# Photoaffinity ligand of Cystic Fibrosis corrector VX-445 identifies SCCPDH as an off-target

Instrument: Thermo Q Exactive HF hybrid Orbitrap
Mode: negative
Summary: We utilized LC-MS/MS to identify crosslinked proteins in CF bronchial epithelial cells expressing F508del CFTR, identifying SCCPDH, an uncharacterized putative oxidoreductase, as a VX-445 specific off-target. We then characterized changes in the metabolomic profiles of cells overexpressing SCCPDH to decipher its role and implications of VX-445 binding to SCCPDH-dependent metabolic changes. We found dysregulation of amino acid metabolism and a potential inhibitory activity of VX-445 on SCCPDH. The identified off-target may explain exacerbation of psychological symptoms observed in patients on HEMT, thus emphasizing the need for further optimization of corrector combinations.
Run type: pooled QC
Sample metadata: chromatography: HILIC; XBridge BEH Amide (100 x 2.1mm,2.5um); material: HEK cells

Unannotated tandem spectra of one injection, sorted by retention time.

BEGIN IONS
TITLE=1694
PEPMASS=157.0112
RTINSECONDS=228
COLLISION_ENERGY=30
89.0244 100
END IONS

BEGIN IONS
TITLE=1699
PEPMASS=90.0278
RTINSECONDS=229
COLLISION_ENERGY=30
90.0098 100
90.0279 48
END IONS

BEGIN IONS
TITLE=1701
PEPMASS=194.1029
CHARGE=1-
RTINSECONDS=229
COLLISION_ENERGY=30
130.9912 100
130.7698 62
70.0993 59
76.3489 58
70.4148 57
97.7873 55
51.4205 50
END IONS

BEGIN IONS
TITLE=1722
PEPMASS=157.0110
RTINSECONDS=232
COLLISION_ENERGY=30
89.0243 100
END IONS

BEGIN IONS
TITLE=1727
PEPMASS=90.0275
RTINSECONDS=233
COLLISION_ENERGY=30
90.0277 100
61.3817 12
END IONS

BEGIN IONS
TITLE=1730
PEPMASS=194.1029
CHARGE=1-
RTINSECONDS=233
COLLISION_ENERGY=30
130.9916 100
95.3199 49
81.9380 47
54.0888 39
END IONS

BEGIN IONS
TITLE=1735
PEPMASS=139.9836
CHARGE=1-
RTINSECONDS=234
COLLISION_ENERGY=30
95.9344 100
139.9839 57
76.0228 12
134.0937 7
END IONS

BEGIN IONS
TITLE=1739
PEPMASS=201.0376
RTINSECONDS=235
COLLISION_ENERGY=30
89.0244 100
180.9916 7
END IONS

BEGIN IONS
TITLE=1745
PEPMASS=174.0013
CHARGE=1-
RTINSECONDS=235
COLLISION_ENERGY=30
61.9880 100
89.0242 7
154.9920 4
END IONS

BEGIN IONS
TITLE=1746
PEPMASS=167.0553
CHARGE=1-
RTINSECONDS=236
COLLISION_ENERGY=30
116.9949 100
99.0053 65
146.9877 54
69.0092 50
END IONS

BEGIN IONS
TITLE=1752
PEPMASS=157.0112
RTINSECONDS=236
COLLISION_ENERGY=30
89.0243 100
137.0020 5
116.9950 4
END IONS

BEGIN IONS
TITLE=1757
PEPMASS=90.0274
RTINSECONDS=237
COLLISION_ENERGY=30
90.0276 100
77.4685 15
81.1867 11
67.1849 10
51.3619 10
END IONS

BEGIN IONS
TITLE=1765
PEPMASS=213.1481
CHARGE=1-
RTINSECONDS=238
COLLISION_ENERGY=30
195.1373 100
213.1482 80
97.0389 35
192.9905 32
154.0878 27
96.0866 25
97.0928 22
164.9963 14
194.1304 9
98.0992 9
144.9898 7
173.0008 7
146.0460 6
172.1232 5
169.1580 5
155.9681 5
END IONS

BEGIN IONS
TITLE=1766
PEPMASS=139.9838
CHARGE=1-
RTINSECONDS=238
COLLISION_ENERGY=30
95.9345 100
139.9839 52
76.0228 10
END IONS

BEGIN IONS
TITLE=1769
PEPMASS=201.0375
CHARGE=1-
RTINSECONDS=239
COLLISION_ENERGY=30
89.0245 100
180.9911 12
END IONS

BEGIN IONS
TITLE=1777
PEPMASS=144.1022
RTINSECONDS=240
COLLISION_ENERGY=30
104.9953 100
82.1682 54
75.1516 53
69.8853 52
61.2714 47
115.2785 45
END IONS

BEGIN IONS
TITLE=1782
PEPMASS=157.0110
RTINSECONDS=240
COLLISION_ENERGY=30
89.0244 100
116.9949 7
END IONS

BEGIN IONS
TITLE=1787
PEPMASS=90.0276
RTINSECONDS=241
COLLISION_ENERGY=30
90.0278 100
86.0569 15
END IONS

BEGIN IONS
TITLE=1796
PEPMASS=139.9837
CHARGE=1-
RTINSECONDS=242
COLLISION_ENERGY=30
95.9346 100
139.9840 47
76.0226 6
96.9420 6
END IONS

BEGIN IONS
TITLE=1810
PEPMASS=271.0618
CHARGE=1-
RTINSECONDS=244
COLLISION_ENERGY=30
139.0187 100
271.0617 61
END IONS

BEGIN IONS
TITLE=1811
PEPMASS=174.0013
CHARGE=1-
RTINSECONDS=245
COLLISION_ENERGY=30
61.9880 100
89.0243 9
END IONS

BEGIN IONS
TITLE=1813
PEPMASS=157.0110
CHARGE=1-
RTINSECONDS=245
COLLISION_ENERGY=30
89.0244 100
116.9949 6
157.0080 5
END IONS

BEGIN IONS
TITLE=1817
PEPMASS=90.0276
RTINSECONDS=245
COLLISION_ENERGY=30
90.0279 100
69.6981 20
85.8213 19
69.6934 19
85.0622 18
END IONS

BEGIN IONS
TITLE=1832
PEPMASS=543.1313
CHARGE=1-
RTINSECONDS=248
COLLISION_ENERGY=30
271.0613 100
139.0185 45
207.9584 19
271.0921 7
207.9381 6
371.3007 6
324.1278 4
72.1033 4
END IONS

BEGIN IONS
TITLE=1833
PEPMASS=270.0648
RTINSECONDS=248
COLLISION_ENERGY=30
138.0215 100
270.0645 70
END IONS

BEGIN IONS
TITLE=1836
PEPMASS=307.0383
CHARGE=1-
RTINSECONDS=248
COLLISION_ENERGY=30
271.0619 100
139.0183 59
266.9838 39
229.1342 23
208.8431 18
303.3521 9
72.9200 8
89.9813 8
END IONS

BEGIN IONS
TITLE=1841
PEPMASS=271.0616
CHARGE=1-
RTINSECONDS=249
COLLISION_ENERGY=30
139.0184 100
271.0617 70
END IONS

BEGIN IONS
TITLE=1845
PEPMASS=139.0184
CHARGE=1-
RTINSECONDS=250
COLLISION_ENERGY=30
139.0192 100
95.0166 54
129.0214 40
73.3960 21
113.1813 17
65.3695 17
50.5755 16
54.5925 16
END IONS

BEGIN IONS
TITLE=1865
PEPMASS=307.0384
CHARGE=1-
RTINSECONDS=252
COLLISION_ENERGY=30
271.0616 100
139.0188 62
229.1343 38
266.9867 25
209.9967 21
286.9939 12
137.0722 9
120.9343 8
END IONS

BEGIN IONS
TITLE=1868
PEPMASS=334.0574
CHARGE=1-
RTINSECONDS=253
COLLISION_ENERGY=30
61.9881 100
130.3051 9
96.2704 8
78.6124 8
73.4829 8
268.9682 8
59.8379 8
76.1116 7
END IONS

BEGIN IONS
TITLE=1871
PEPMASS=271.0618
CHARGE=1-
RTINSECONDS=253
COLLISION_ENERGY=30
139.0186 100
271.0616 70
END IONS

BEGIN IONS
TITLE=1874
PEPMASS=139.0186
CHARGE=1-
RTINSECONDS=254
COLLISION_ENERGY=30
139.0186 100
95.0165 62
129.0214 44
51.3261 13
79.1718 11
END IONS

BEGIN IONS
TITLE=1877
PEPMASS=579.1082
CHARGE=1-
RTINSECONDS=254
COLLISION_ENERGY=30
207.8235 100
271.0620 50
303.3504 34
139.0181 27
252.3142 22
55.0111 17
END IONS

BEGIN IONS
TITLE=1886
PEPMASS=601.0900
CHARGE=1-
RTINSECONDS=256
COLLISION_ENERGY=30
271.0625 100
329.0197 83
139.0185 25
120.1120 15
369.3321 15
66.0372 13
170.9681 13
END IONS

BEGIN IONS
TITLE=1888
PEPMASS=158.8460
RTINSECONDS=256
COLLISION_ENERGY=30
158.8459 100
92.9957 10
68.9956 7
95.3071 3
END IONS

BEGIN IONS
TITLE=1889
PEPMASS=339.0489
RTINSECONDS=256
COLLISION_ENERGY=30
271.0616 100
139.0186 55
232.9844 6
256.3036 5
END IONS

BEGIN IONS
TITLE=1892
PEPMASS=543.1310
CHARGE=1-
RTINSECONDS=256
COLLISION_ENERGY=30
271.0616 100
139.0187 40
202.0615 7
74.0353 5
END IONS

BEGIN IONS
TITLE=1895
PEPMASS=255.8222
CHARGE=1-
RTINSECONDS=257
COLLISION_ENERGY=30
219.8451 100
END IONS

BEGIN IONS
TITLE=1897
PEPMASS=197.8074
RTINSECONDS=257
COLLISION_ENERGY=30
162.8383 100
197.8075 81
160.8414 37
END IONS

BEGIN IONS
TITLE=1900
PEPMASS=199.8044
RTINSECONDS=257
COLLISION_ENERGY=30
199.8045 100
162.8384 87
164.8354 78
END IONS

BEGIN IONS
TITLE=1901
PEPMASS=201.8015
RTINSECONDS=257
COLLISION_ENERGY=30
164.8354 100
201.8017 77
166.8326 31
END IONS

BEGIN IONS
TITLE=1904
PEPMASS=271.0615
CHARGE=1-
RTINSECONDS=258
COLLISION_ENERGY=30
139.0184 100
271.0618 68
END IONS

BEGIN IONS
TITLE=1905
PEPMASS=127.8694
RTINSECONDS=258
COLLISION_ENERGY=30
127.8695 100
82.5670 11
51.7124 10
50.2133 10
END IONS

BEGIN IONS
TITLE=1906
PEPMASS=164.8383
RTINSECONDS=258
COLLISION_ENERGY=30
164.8358 100
164.8029 1
END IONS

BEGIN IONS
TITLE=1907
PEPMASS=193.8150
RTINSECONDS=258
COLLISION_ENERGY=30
158.8459 100
193.8150 52
END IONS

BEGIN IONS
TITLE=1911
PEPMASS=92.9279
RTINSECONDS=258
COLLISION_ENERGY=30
92.9280 100
65.0145 8
61.9816 4
END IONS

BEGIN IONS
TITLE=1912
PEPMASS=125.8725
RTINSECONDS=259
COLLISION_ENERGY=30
125.8723 100
86.0022 14
104.0138 14
85.9510 13
116.9598 13
END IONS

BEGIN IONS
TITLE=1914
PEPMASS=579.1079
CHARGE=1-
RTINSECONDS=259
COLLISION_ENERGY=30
271.0614 100
139.0182 17
269.3257 11
146.1189 11
404.7487 11
214.1457 10
94.0961 10
71.9882 10
58.9982 10
78.9626 10
123.8450 9
END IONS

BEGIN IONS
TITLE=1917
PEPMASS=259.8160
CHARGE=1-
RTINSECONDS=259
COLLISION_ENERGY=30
221.8421 100
223.8391 65
259.8168 6
END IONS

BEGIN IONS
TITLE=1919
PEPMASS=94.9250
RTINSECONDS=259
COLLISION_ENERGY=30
94.9250 100
90.6989 6
72.7603 6
70.2717 5
73.5553 5
END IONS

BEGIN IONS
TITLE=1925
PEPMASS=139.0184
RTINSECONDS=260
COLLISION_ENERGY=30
139.0189 100
95.0167 41
129.0216 27
111.0105 10
67.9046 8
61.9575 7
END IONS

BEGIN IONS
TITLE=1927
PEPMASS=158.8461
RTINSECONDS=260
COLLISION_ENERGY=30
158.8461 100
68.9957 1
92.9954 1
138.1293 1
51.9511 1
END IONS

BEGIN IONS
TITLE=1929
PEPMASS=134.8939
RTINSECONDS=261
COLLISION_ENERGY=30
134.8939 100
100.6172 2
51.3114 2
73.0586 2
END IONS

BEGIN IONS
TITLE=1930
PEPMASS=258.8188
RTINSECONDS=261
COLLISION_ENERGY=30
222.8422 100
220.8450 52
258.8189 4
END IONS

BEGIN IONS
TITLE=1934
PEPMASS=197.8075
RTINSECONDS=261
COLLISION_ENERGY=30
162.8385 100
197.8076 81
160.8416 36
END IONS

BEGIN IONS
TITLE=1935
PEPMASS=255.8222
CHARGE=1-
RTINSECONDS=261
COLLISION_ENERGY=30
219.8450 100
END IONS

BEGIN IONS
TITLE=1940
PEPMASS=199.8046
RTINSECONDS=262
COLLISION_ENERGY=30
199.8044 100
162.8384 89
164.8353 81
END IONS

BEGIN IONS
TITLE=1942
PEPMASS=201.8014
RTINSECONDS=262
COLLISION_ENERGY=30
164.8355 100
201.8017 80
166.8326 34
END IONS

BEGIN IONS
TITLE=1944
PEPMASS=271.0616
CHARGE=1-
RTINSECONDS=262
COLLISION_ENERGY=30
139.0184 100
271.0617 70
END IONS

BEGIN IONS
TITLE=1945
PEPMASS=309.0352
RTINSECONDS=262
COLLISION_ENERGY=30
271.0620 100
139.0186 40
229.1346 24
204.9885 9
231.1406 8
91.0550 6
139.0294 6
224.9960 5
273.1253 4
END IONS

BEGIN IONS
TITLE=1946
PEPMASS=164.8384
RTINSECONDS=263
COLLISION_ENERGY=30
164.8358 100
164.8685 1
END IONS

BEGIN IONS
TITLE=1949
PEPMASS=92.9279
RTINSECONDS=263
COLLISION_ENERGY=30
92.9280 100
65.0144 8
60.0198 4
END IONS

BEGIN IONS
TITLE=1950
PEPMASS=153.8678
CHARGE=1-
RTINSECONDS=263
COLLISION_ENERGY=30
153.8678 100
53.9139 2
102.2147 2
73.5776 2
66.7027 2
END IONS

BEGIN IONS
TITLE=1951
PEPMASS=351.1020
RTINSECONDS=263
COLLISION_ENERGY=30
210.0075 100
226.9937 58
260.2491 36
266.8777 35
266.1199 34
87.8904 33
END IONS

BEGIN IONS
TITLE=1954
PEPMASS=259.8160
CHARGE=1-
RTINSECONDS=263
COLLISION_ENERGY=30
221.8421 100
223.8391 57
259.8166 5
END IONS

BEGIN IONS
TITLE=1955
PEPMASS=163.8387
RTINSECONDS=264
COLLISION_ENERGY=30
163.8390 100
127.8693 3
159.8598 2
END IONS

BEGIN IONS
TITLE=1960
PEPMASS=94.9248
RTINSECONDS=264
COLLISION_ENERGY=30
94.9250 100
76.9703 7
END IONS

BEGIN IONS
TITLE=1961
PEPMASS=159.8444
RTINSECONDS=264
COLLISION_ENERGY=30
159.8444 100
74.0246 6
110.5187 3
54.3494 2
66.8651 2
61.6171 2
END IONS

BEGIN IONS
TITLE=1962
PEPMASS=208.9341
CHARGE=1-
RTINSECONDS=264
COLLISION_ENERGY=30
92.9954 100
145.0087 38
168.9876 36
130.8490 35
127.8698 30
169.0851 28
60.9036 27
52.9603 26
END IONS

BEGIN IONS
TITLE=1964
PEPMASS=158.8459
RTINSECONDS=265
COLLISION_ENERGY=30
158.8459 100
92.9957 1
68.9957 1
END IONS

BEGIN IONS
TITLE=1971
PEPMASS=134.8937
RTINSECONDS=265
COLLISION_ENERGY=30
134.8938 100
99.9258 3
83.0572 2
END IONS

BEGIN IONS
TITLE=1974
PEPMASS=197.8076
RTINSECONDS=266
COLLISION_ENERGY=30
162.8383 100
197.8075 78
160.8413 38
END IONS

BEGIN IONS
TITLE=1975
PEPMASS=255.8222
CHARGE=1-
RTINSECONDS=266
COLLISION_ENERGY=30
219.8452 100
END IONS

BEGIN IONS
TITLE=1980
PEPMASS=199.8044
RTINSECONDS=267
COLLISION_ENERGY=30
199.8045 100
162.8384 86
164.8354 79
END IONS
